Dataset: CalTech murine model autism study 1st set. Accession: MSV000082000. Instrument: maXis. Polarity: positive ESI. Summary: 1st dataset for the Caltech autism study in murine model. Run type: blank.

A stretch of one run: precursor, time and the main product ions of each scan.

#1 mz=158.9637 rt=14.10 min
90.977,1.000 91.980,0.077 130.067,0.041 158.965,0.069

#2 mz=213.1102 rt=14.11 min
147.015,0.046 163.208,0.091 172.073,0.091 174.101,0.038 195.078,0.077 195.131,0.086 196.140,0.067 197.106,0.055 213.113,1.000

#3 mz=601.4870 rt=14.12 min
164.989,0.026 179.001,0.099 182.998,0.044 194.996,0.089 196.976,0.027 197.010,0.133 198.991,0.052 210.989,0.046 213.009,0.149 214.010,0.027 214.986,0.067 229.002,0.143 230.003,0.032 247.013,0.056 267.092,0.033 281.104,0.029 283.086,0.026 601.487,1.000

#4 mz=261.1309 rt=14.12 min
123.048,0.162 138.099,0.139 151.881,0.110 164.062,0.185 186.067,0.098 199.063,0.133 199.095,0.254 202.141,0.127 218.119,0.127 227.058,0.139 229.122,0.208 238.005,0.220 244.114,0.168 259.099,0.098 261.131,1.000

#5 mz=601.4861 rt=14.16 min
164.987,0.040 179.001,0.058 180.980,0.035 194.994,0.109 196.980,0.029 197.011,0.108 198.016,0.030 198.988,0.071 210.990,0.050 213.007,0.121 214.985,0.104 229.002,0.129 231.012,0.027 232.994,0.024 247.011,0.030 267.093,0.051 281.106,0.032 601.486,1.000

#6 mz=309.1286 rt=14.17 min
92.985,0.683 127.145,0.488 174.938,0.488 179.033,0.341 231.166,0.658 255.160,0.731 266.282,0.341 292.088,0.463 307.075,0.439 307.137,1.000 307.161,0.951

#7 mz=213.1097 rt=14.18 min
83.086,0.052 88.113,0.073 130.084,0.086 175.105,0.044 195.087,0.086 195.108,0.044 197.103,0.057 198.109,0.041 213.109,1.000

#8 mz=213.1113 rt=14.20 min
130.062,0.072 130.084,0.367 145.044,0.069 172.073,0.080 172.114,0.063 174.111,0.060 190.004,0.086 197.120,0.063 213.114,1.000

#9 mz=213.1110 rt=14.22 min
74.961,0.094 153.101,0.079 155.066,0.091 170.189,0.087 171.089,0.075 172.072,0.087 175.109,0.118 185.092,0.102 188.920,0.106 197.106,0.114 198.101,0.102 213.113,1.000

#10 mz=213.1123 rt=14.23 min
130.061,0.099 145.038,0.033 154.876,0.048 155.092,0.081 155.880,0.046 173.088,0.063 178.117,0.071 196.107,0.063 196.134,0.129 198.076,0.081 200.134,0.048 213.111,1.000

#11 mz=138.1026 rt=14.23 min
75.926,0.593 79.023,1.000 80.049,0.656 95.060,0.750 123.070,0.719

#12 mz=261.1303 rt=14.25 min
90.977,0.068 100.015,0.087 125.035,0.099 153.990,0.082 158.945,0.048 172.085,0.070 180.096,0.090 198.953,0.059 200.038,0.093 220.106,0.090 237.999,0.039 244.058,0.073 244.121,0.079 256.890,0.051 258.883,0.045 261.131,1.000

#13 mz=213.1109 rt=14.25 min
112.082,0.126 130.049,0.087 142.102,0.119 145.042,0.056 172.057,0.087 173.082,0.077 184.092,0.112 186.049,0.070 196.085,0.091 213.113,1.000

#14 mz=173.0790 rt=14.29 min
90.976,0.037 130.064,0.054 173.078,1.000

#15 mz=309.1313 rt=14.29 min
101.071,0.139 107.963,0.092 115.965,0.100 147.117,0.143 150.121,0.072 154.932,0.096 155.085,0.096 167.044,0.100 201.012,0.080 208.047,0.068 243.058,0.064 243.979,0.068 266.991,0.147 268.298,0.060 278.059,0.064 292.095,0.100 307.185,0.076 309.130,1.000

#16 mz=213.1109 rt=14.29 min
112.032,0.075 129.046,0.055 130.062,0.126 130.085,0.150 135.087,0.091 149.092,0.107 163.987,0.091 184.088,0.107 186.111,0.071 213.114,1.000

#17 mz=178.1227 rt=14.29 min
101.006,0.076 122.096,0.079 123.049,0.097 135.089,0.104 136.114,0.079 138.112,0.035 145.088,0.091 149.079,0.107 152.118,0.057 161.111,0.057 161.970,0.085 178.125,1.000

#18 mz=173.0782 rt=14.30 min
121.964,0.066 130.061,0.149 131.072,0.059 148.977,0.048 173.079,1.000

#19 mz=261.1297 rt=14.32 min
83.915,0.108 165.865,0.108 170.970,0.164 179.105,0.117 191.032,0.108 205.124,0.099 215.053,0.089 216.022,0.070 218.117,0.094 221.107,0.089 233.902,0.099 245.064,0.085 249.908,0.080 255.992,0.052 257.114,0.080 261.128,1.000

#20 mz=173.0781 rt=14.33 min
90.976,0.058 130.059,0.109 145.089,0.056 173.079,1.000

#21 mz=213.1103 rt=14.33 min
130.085,0.118 153.099,0.114 154.091,0.107 213.109,1.000

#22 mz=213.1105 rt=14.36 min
145.032,0.047 149.085,0.049 155.037,0.099 199.082,0.081 213.112,1.000

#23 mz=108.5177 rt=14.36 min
108.057,0.287 108.081,1.000 108.520,0.330 108.908,0.213

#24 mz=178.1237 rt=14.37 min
101.002,0.245 119.049,0.135 135.092,0.080 136.092,0.105 150.105,0.105 151.967,0.076 178.124,1.000

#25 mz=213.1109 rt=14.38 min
84.083,0.136 97.100,0.123 118.970,0.093 129.040,0.110 130.083,0.619 172.074,0.093 175.119,0.081 195.140,0.102 213.111,1.000

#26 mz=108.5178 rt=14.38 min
80.939,1.000

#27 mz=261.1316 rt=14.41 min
124.081,0.059 134.938,0.047 147.078,0.032 170.994,0.052 179.105,0.072 187.085,0.057 189.089,0.042 197.100,0.047 203.122,0.084 215.099,0.067 231.111,0.079 245.120,0.067 246.070,0.042 261.129,1.000

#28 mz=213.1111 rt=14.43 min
109.003,0.117 127.029,0.098 129.050,0.151 130.083,0.244 160.096,0.098 172.095,0.137 174.121,0.054 180.098,0.146 189.953,0.161 213.114,1.000

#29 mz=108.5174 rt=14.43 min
107.965,0.917 108.045,0.383 108.080,1.000

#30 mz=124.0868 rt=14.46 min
83.061,0.013 124.087,1.000

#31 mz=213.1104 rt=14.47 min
112.096,0.089 130.067,0.089 130.089,0.089 132.167,0.052 144.080,0.082 154.065,0.058 167.123,0.113 170.189,0.134 199.104,0.072 213.112,1.000

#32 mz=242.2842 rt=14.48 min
107.967,0.225 116.973,0.061 131.045,0.061 160.049,0.059 199.055,0.050 203.115,0.066 242.286,1.000

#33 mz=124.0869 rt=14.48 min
83.061,0.011 124.087,1.000

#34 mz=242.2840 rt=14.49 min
90.976,0.073 115.966,0.060 132.985,0.070 158.966,0.090 160.972,0.080 171.127,0.166 172.980,0.083 175.953,0.063 201.136,0.047 203.086,0.133 215.118,0.073 216.127,0.073 225.825,0.113 242.286,1.000

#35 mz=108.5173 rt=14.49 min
80.940,1.000 98.936,0.439

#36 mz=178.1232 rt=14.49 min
101.001,0.075 108.964,0.073 116.969,0.038 119.047,0.054 121.074,0.083 135.035,0.059 138.093,0.067 178.126,1.000

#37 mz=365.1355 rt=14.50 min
90.974,0.048 158.967,0.025 162.994,0.020 184.889,0.029 222.123,0.020 226.886,0.021 226.951,0.086 243.101,0.047 295.154,0.034 295.227,0.023 296.863,0.019 305.139,0.036 305.202,0.019 338.118,0.028 343.117,0.023 363.173,0.027 363.283,0.025 365.136,1.000

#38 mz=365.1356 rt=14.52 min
90.977,0.087 135.972,0.025 158.965,0.043 164.003,0.016 176.969,0.025 199.127,0.024 208.107,0.022 221.080,0.019 226.950,0.150 227.959,0.016 230.981,0.016 298.976,0.029 335.182,0.013 362.123,0.016 363.169,0.053 363.208,0.031 363.267,0.027 365.136,1.000

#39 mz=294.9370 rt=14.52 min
90.978,0.326 119.085,0.081 158.963,0.279 159.966,0.069 172.084,0.072 193.117,0.072 213.113,0.056 226.952,1.000 227.047,0.034 239.160,0.100 250.993,0.056 254.125,0.085 254.980,0.091 266.063,0.119 277.216,0.085 277.293,0.069 293.164,0.201 293.207,0.060

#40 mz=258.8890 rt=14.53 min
90.976,1.000 122.018,0.052 136.089,0.099 149.094,0.075 158.966,0.094 170.995,0.122 200.145,0.131 203.110,0.103 212.109,0.183 213.140,0.070 215.993,0.193 216.067,0.085 216.138,0.117 218.155,0.103 219.151,0.113 240.059,0.141 242.184,0.052 257.137,0.253

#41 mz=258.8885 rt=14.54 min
90.978,1.000 104.009,0.086 134.068,0.094 136.116,0.094 148.093,0.082 161.097,0.074 190.902,0.078 197.088,0.098 202.100,0.082 203.090,0.098 205.150,0.107 213.013,0.107 213.111,0.090 229.083,0.094 241.141,0.094 243.138,0.107 257.037,0.086 257.133,0.090

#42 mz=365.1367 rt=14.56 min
90.976,0.087 154.097,0.014 158.962,0.064 161.020,0.013 172.001,0.012 200.082,0.011 226.778,0.010 226.952,0.132 230.966,0.011 243.086,0.015 249.089,0.013 295.019,0.013 296.064,0.018 296.992,0.010 310.138,0.011 339.265,0.013 363.218,0.031 365.135,1.000

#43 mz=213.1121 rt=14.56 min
88.998,0.043 90.978,0.068 97.107,0.058 103.069,0.088 130.086,0.169 131.041,0.063 132.964,0.058 145.044,0.058 213.113,1.000

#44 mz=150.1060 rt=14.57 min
80.950,0.186 82.946,0.049 107.074,0.144 108.901,0.074 133.077,0.074 135.084,0.060 150.102,1.000

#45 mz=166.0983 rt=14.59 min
81.042,0.039 98.067,0.059 123.094,0.044 124.087,0.462 125.081,0.138 126.099,0.035 126.115,0.035 131.058,0.042 141.857,0.068 147.929,0.046 148.091,0.085 149.090,0.055 149.852,0.046 150.166,0.024 166.101,1.000

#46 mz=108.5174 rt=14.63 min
80.939,1.000 100.078,0.810

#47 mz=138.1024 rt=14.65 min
98.097,0.041 138.102,1.000

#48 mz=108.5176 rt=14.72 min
74.936,0.031 95.011,0.072 96.009,0.068 97.010,0.064 97.951,0.094 98.013,1.000 98.950,0.039 100.013,0.072 100.941,0.049 105.002,0.070 106.012,0.051

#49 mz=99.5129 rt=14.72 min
74.938,0.035 79.001,0.059 79.998,0.033 88.005,0.253 89.003,0.089 97.010,1.000 98.008,0.289

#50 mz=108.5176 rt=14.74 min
78.012,0.055 79.997,0.063 80.942,0.043 85.007,0.063 88.003,0.053 89.001,0.070 92.948,0.033 96.008,0.092 97.011,0.153 98.015,1.000 98.952,0.041 100.014,0.096 106.015,0.123

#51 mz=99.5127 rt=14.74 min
88.005,0.408 89.001,0.113 96.004,0.040 97.010,1.000 98.008,0.376

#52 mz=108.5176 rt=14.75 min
78.011,0.050 87.004,0.147 88.003,0.068 89.011,0.070 92.949,0.050 94.013,0.126 96.014,0.106 97.011,0.042 98.013,1.000 98.050,0.042 98.952,0.064 104.010,0.048 106.017,0.143

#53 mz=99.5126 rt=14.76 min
74.941,0.055 79.000,0.047 87.003,0.040 88.004,0.352 89.002,0.111 96.007,0.032 97.010,1.000 98.006,0.211

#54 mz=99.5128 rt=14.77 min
87.005,0.076 88.005,0.354 89.003,0.058 91.008,0.057 96.010,0.076 97.010,1.000 98.006,0.208

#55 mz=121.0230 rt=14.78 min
78.999,0.429 86.005,0.600 88.005,0.533 91.967,0.410 98.013,0.352 101.011,0.352 103.103,0.343 107.014,0.476 109.020,0.800 110.914,0.352 112.017,0.372 112.969,0.629 114.978,0.419 115.962,0.514 116.033,0.324 117.960,0.514 118.026,1.000 119.023,0.333

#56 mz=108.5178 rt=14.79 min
78.013,0.167 86.004,0.054 87.004,0.184 96.010,0.098 97.009,0.154 97.951,0.042 98.014,1.000 100.013,0.056 104.864,0.030 104.995,0.036 105.016,0.044 106.015,0.089 107.017,0.240

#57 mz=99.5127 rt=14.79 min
78.998,0.036 88.004,0.339 89.003,0.090 97.010,1.000 98.008,0.262

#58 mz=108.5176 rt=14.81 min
78.013,0.292 86.006,0.164 87.004,0.452 88.004,0.144 89.007,0.040 95.013,0.144 96.010,0.278 97.009,0.136 97.994,0.031 98.014,1.000 98.951,0.039 105.000,0.096 105.999,0.044 106.017,0.056 107.017,0.241

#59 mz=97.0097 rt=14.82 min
78.000,0.091 80.928,0.103 84.946,0.100 85.006,0.157 86.007,0.344 87.004,0.976 87.046,0.076 88.003,0.338 89.009,0.178 93.000,0.082 94.012,0.317 95.012,0.166 97.011,1.000

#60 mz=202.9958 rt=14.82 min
84.961,0.145 102.968,0.125 107.958,0.177 133.976,0.298 135.976,0.294 135.991,0.339 147.953,0.173 161.968,0.346 162.975,0.685 177.981,0.149 178.921,0.135 178.978,0.256 179.979,0.612 180.955,0.180 180.986,1.000 181.983,0.152 187.973,0.173 198.993,0.841
